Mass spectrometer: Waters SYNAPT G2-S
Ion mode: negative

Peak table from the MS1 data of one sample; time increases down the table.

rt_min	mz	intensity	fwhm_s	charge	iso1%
4.76	367.139	6.6e2	20	-	-
4.76	511.114	5.5e2	23	-	-
4.76	343.176	2.5e2	32	-	-
4.76	432.200	2.5e2	36	-	-
4.76	457.171	2.2e2	51	-	-
4.82	447.125	1.0e3	16	-	-
4.82	273.170	7.7e2	28	-	-
4.82	449.146	6.9e2	23	-	-
4.82	563.131	4.3e2	16	-	-
4.82	175.960	2.3e2	84	-	-
4.88	318.137	1.1e3	20	-	-
4.88	449.107	1.1e3	28	-	-
4.88	137.024	6.2e2	25	-	-
4.88	311.058	4.1e2	28	-	-
4.88	409.138	3.9e2	25	-	-
4.88	489.124	3.3e2	20	-	-
4.88	254.915	2.2e2	36	-	-
4.96	145.931	1.6e3	280	-	-
4.96	259.061	8.0e2	56	-	-
4.96	383.133	6.9e2	25	-	-
4.96	316.947	5.5e2	63	-	-
4.96	102.949	2.0e2	41	-	-
5.02	112.986	1.7e3	71	-	-
5.02	495.222	1.7e3	16	-	-
5.02	389.143	1.4e3	16	-	-
5.02	149.061	1.1e3	23	-	-
5.02	285.170	4.6e2	40	-	-
5.02	336.148	2.8e2	16	-	-
5.02	114.988	2.8e2	48	-	-
5.10	453.175	9.1e2	25	-	-
5.10	201.056	8.9e2	32	-	-
5.10	273.043	5.7e2	20	-	-
5.10	205.088	4.5e2	45	-	-
5.10	271.166	4.0e2	23	-	-
5.10	158.978	3.5e2	40	-	-
5.10	447.087	3.4e2	25	-	-
5.10	186.930	3.1e2	41	-	-
5.10	283.117	2.7e2	35	-	-
5.15	180.973	6.2e2	100	-	-
5.15	497.160	3.9e2	31	-	-
5.15	239.092	3.0e2	51	-	-
5.15	289.884	2.6e2	53	-	-
5.15	134.865	2.5e2	40	-	-
5.23	199.134	1.8e3	15	-	-
5.23	455.153	1.1e3	15	-	-
5.23	377.083	1.1e3	20	-	-
5.23	473.105	7.2e2	25	-	-
5.23	310.930	3.5e2	51	-	-
5.23	132.868	2.9e2	73	-	-
5.23	384.935	2.7e2	36	-	-
5.23	102.971	2.4e2	28	-	-
5.23	194.905	2.1e2	56	-	-
5.29	501.193	8.7e2	28	-	-
5.29	447.186	8.1e2	33	-	-
5.29	242.943	6.7e2	68	-	-
5.29	229.086	5.0e2	23	-	-
5.29	299.022	4.2e2	20	-	-
5.29	206.972	3.1e2	104	-	-
5.29	317.879	2.4e2	40	-	-
5.35	248.960	1.0e3	73	-	-
5.35	403.159	9.8e2	20	-	-
5.35	239.902	8.3e2	113	-	-
5.35	137.061	3.9e2	31	-	-
5.35	164.927	3.4e2	23	-	-
5.35	473.200	2.4e2	25	-	-
5.35	395.134	2.2e2	28	-	-
5.43	387.202	5.1e2	20	-	-
5.43	386.170	4.1e2	20	-	-
5.43	384.931	3.4e2	20	-	-
5.48	247.059	6.7e2	44	-	-
5.48	195.913	5.2e2	121	-	-
5.48	409.146	4.9e2	23	-	-
5.48	151.923	4.3e2	109	-	-
5.48	102.957	3.3e2	31	-	-
5.56	130.966	1.8e3	177	-	-
5.56	235.926	1.1e3	89	-	-
5.56	311.021	6.7e2	16	-	-
5.56	304.913	4.2e2	43	-	-
5.56	353.031	2.7e2	23	-	-
5.56	498.201	2.6e2	36	-	-
5.56	463.119	1.9e2	28	-	-
5.62	261.076	1.6e3	23	-	-
5.62	495.219	1.2e3	25	-	-
5.62	241.017	2.9e2	36	-	-
5.70	297.043	1.6e3	20	-	-
5.70	479.117	1.3e3	23	-	-
5.70	399.165	1.3e3	23	-	-
5.70	149.060	3.9e2	20	-	-
5.76	471.183	1.6e3	33	-	-
5.76	383.134	1.5e3	25	-	-
5.76	457.110	1.1e3	23	-	-
5.76	341.033	6.9e2	23	-	-
5.76	209.080	6.2e2	25	-	-
5.76	679.252	6.0e2	28	-	-
5.76	361.186	5.4e2	41	-	-
5.76	180.974	4.3e2	20	-	-
5.82	437.145	1.5e3	12	-	-
5.82	231.159	1.1e3	12	-	-
5.82	457.173	9.6e2	25	-	-
5.82	565.215	9.3e2	40	-	-
